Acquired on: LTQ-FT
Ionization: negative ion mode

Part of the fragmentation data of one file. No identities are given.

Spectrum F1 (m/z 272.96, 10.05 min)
114.98 <4>, 158.91 <100>, 228.92 <24>

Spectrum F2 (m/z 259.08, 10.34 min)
196.05 <5>, 213.04 <100>, 230.96 <17>

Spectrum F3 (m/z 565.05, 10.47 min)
323.06 <100>, 324.08 <12>

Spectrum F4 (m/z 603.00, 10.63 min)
241.11 <5>, 323.09 <100>, 359.03 <5>, 377.06 <6>, 440.99 <29>, 448.14 <5>, 470.10 <8>, 483.13 <28>, 560.09 <49>, 585.13 <18>

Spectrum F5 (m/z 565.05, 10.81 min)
323.03 <100>

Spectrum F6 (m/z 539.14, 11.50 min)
503.23 <100>, 504.29 <20>

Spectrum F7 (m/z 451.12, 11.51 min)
415.21 <100>

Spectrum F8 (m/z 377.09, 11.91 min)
215.00 <7>, 341.22 <100>

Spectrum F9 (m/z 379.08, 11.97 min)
217.01 <8>, 341.15 <100>, 342.14 <27>, 343.24 <8>

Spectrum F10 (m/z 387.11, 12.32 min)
341.14 <100>

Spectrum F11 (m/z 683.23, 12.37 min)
341.14 <100>

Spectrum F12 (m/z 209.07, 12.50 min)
82.83 <4>, 86.96 <42>, 98.92 <5>, 110.96 <16>, 114.86 <41>, 128.98 <100>, 141.01 <4>, 158.93 <73>, 162.91 <10>, 190.91 <8>

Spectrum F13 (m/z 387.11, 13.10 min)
341.14 <100>

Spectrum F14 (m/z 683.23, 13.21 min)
341.15 <100>

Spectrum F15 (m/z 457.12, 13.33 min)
341.14 <100>

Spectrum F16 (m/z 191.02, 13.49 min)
110.84 <100>, 172.97 <27>

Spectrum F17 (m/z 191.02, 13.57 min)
110.91 <100>, 172.98 <26>

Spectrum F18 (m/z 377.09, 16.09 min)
215.08 <8>, 341.25 <100>

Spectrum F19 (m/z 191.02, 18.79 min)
110.87 <100>, 172.94 <22>

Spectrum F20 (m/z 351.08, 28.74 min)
315.11 <100>

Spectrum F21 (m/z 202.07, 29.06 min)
86.90 <65>, 87.91 <12>, 113.90 <100>, 114.88 <20>, 132.02 <7>, 140.12 <6>, 158.04 <98>, 183.99 <92>

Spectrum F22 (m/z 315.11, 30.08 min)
152.95 <100>

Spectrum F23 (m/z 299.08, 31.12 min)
136.99 <100>, 151.01 <7>, 179.03 <79>, 209.10 <23>, 239.04 <90>

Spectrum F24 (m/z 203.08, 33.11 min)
115.98 <36>, 141.99 <17>, 159.02 <100>, 186.10 <11>

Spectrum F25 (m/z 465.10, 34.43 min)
285.17 <23>, 303.08 <100>

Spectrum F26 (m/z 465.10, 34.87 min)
285.04 <24>, 303.17 <100>

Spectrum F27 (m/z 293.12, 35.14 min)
100.93 <5>, 112.97 <7>, 127.93 <57>, 131.05 <100>, 173.00 <7>, 257.13 <4>, 275.17 <51>

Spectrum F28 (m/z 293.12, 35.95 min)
100.98 <5>, 112.92 <8>, 131.03 <100>, 173.01 <7>

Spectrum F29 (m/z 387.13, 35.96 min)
192.03 <5>, 207.05 <93>, 341.14 <100>

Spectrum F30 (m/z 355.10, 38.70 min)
134.04 <5>, 160.04 <5>, 175.03 <39>, 193.03 <100>, 217.12 <62>, 235.10 <11>, 265.08 <6>, 295.12 <6>
